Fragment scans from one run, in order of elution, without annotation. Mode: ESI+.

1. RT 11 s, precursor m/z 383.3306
mz,intensity
55.055,11
57.071,15
67.055,19
69.071,18
71.086,12
79.055,12
81.071,53
83.086,16
91.055,11
93.071,19
95.086,44
97.102,10
105.070,23
107.086,17
109.102,26
111.117,6
119.086,14
121.102,11
123.117,10
131.086,9
133.102,13
135.117,18
143.085,5
145.102,11
147.117,28
149.133,8
157.102,13
159.117,12
161.133,15
163.148,5
173.133,7
175.112,5
175.149,8
185.133,5
365.321,24
383.329,100

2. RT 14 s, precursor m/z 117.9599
mz,intensity
58.066,91
59.074,100
70.968,3
72.082,3

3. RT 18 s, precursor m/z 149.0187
mz,intensity
62.983,100
80.949,22
104.993,4
149.019,40

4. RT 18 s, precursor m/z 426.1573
mz,intensity
80.948,3
96.922,8
134.019,3
135.003,6
148.007,4
149.015,4
164.002,15
164.030,2
165.010,4
169.986,5
177.034,4
192.041,2
198.077,36
199.085,4
207.081,3
232.897,2
323.094,34
339.089,100
352.121,7
382.167,3
426.158,40

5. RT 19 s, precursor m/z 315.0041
mz,intensity
80.949,81
82.946,21
125.021,4
135.003,100
138.907,3
140.069,4
164.930,3
184.095,11
186.912,6
196.865,4
198.863,7
246.868,4
247.017,4
256.821,3

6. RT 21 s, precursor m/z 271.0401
mz,intensity
62.983,3
80.949,48
82.946,6
96.922,100
104.993,15
116.993,2
135.003,12
140.069,6
154.881,2
164.930,11
165.014,3
203.053,3
213.000,7
225.035,2
234.982,10

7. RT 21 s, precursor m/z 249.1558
mz,intensity
58.066,2
80.949,7
90.056,2
118.087,100
132.077,6
173.031,2
191.041,37
191.077,11

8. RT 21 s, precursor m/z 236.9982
mz,intensity
55.055,2
62.983,21
67.055,2
69.071,3
79.055,2
81.071,3
83.086,3
93.071,2
95.086,3
103.014,20
107.086,2
131.008,4
132.988,100
146.061,8
147.003,11
156.988,4
162.113,6
174.998,3
178.946,10
190.993,3
200.975,2
218.988,4
219.211,2
236.999,59

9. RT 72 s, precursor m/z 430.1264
mz,intensity
70.879,3
73.029,2
85.029,2
141.010,85
157.006,4
160.089,2
179.026,3
181.005,3
188.084,4
195.058,35
223.030,2
223.053,100
223.075,3
430.126,12

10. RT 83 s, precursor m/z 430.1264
mz,intensity
141.010,80
142.078,5
163.031,5
177.046,5
188.084,6
190.072,6
195.057,35
223.052,100
223.957,4
255.183,5
259.223,5
264.853,5
430.125,18

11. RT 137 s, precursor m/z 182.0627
mz,intensity
67.055,6
68.058,5
83.050,4
112.967,6
127.013,57
128.016,100
145.097,5
147.073,3
154.032,2
182.063,27

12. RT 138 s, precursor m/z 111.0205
mz,intensity
55.055,2
79.000,3
88.005,100
93.071,2
97.010,60
106.015,3
111.021,3

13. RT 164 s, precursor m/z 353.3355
mz,intensity
85.029,100
153.158,2
285.206,3
353.336,33

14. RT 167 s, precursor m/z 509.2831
mz,intensity
67.055,2
79.055,2
81.071,2
83.050,2
88.040,6
90.038,6
93.071,2
94.042,2
102.038,2
111.044,1
130.032,5
147.092,1
155.010,2
164.053,1
170.097,1
173.108,2
184.074,1
187.123,2
205.080,8
219.095,1
220.103,5
221.111,44
229.133,1
243.150,2
245.111,40
259.126,3
260.098,3
261.106,9
275.122,3
276.129,5
303.116,2
331.148,7
343.148,21
359.143,2
360.151,7
509.284,100

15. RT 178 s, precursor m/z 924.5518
mz,intensity
67.055,2
71.074,6
71.086,2
79.055,2
81.070,3
86.097,54
90.038,8
95.086,3
98.985,4
104.107,4
125.000,27
184.074,100
205.080,3
221.111,37
429.221,8
447.232,5
704.450,26
741.488,43
865.480,43
924.555,7

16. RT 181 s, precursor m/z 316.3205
mz,intensity
57.071,10
62.061,1
70.066,10
71.008,1
71.086,5
85.102,3
88.076,15
102.092,2
106.087,17
298.311,3
298.340,1
316.321,100

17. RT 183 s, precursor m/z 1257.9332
mz,intensity
98.985,5
104.107,18
125.000,22
184.074,100
524.372,16
734.569,23
1257.937,12

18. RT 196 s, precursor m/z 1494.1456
mz,intensity
104.107,2
125.000,22
184.074,100
734.570,15
760.584,16
1494.149,19

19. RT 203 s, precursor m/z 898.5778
mz,intensity
71.074,4
86.097,33
98.985,4
104.108,3
125.000,22
184.074,100
898.581,2

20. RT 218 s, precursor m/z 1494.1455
mz,intensity
104.107,2
125.000,22
184.074,100
734.569,15
760.584,14
1494.149,17

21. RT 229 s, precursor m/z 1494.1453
mz,intensity
104.108,2
125.000,23
184.074,100
185.078,2
734.570,12
760.585,11
1494.152,17

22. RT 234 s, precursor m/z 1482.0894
mz,intensity
125.000,22
184.074,100
734.566,2
758.569,32

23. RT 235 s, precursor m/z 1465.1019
mz,intensity
125.000,22
184.074,100
185.078,7
706.541,6
707.541,7
732.549,2
733.556,2
758.567,7
759.573,7
1465.108,19

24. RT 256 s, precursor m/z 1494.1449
mz,intensity
125.000,22
184.074,100
185.077,5
734.570,10
735.572,3
759.570,3
760.584,12
1494.145,23

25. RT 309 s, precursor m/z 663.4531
mz,intensity
55.030,3
57.071,57
91.055,7
105.070,3
124.031,2
147.117,8
172.834,2
224.098,2
251.048,14
301.880,2
307.113,3
327.078,100
327.118,4
383.095,5
383.141,69
383.191,3
439.204,90
495.267,61
551.330,64
607.393,63
663.458,15

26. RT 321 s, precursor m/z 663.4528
mz,intensity
52.897,4
55.030,4
57.071,52
91.055,4
147.117,6
233.037,5
251.048,22
300.675,5
327.078,100
344.824,5
383.141,60
439.205,69
495.267,54
537.599,5
551.331,70
606.202,5
607.394,58
607.483,9
663.453,17

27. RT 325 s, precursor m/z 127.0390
mz,intensity
53.061,3
55.019,11
58.066,4
59.061,11
67.055,4
68.050,4
69.034,5
71.050,10
81.045,11
81.071,7
82.066,3
83.061,5
84.082,5
85.077,10
86.061,6
97.077,10
99.045,4
99.092,4
109.076,7
110.080,3
127.040,100

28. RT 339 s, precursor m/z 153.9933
mz,intensity
71.941,19
71.991,2
79.997,4
80.996,8
89.003,38
89.951,2
90.001,83
92.006,7
98.008,15
99.007,37
101.012,51
102.011,6
110.017,8
112.018,35
112.967,16
113.017,100
117.960,16
118.960,5
118.968,2
119.958,24
120.965,4
122.022,4
130.978,4
133.032,2
135.970,5
136.972,3
137.968,12
140.976,3
142.973,7
143.981,2
153.993,4

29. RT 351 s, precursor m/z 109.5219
mz,intensity
72.938,3
74.998,2
78.000,11
86.007,5
87.005,100
90.948,2
96.010,10
98.014,7

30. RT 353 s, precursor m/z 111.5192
mz,intensity
57.936,3
79.000,3
79.997,3
88.005,100
89.003,52
97.010,51
98.008,31
98.962,2
100.013,3
106.015,2

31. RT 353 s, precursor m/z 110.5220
mz,intensity
72.938,4
77.999,13
78.999,4
87.005,89
88.005,100
90.948,3
96.010,13
97.010,53
99.014,5
106.015,3

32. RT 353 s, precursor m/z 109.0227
mz,intensity
65.993,3
67.055,7
70.942,3
71.941,5
74.998,12
77.002,14
81.071,4
84.003,3
86.007,100
88.953,3
89.009,8
95.012,10
98.014,39
109.023,11

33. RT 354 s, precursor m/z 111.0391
mz,intensity
79.000,3
87.005,2
88.005,100
97.010,59
106.015,2

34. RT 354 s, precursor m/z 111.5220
mz,intensity
57.936,3
79.000,4
79.997,2
88.005,100
89.003,61
97.010,57
98.008,34
100.014,4
106.015,2

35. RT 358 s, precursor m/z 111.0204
mz,intensity
79.000,3
87.005,14
88.005,100
97.010,52
99.014,6
106.015,3
111.021,6

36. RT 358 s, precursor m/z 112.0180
mz,intensity
59.931,2
70.943,3
79.997,6
88.005,4
89.003,100
97.010,2
98.008,57
107.013,2
112.018,8

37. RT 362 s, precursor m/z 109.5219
mz,intensity
72.938,3
78.000,13
86.007,6
87.005,100
96.010,13

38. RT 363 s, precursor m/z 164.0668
mz,intensity
55.935,4
56.966,2
72.938,49
81.034,5
81.946,3
82.015,6
83.050,3
84.960,4
86.061,4
90.948,18
99.949,4
100.025,43
110.061,4
111.045,4
113.964,100
116.967,4
117.967,5
118.036,10
118.066,4
120.102,4
123.041,8
128.071,5
129.055,5
131.975,32
133.954,3
136.076,4
139.982,4
140.030,4
140.973,3
140.982,13
141.025,3
141.051,4
146.061,5
146.082,18
154.991,20
164.070,7

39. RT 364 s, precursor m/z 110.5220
mz,intensity
72.938,6
77.999,14
87.005,100
88.005,18
90.948,3
96.010,10
97.010,10
99.014,3

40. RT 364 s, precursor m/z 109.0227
mz,intensity
67.055,2
70.943,4
74.998,3
77.002,13
86.007,100
88.953,2
95.012,12
98.014,6
109.023,4

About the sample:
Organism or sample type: Mus musculus
Acquired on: Q Exactive Plus
Run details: treatment: influenza A virus infection; material: plasma; extract: methanol-water then dichloromethane-methanol; health: influenza; method: C8 reverse phase, positive polarity, ddMS2, Q Exactive Plus; latitude and longitude as deposited: 35.19 N, 97.44 W
Project: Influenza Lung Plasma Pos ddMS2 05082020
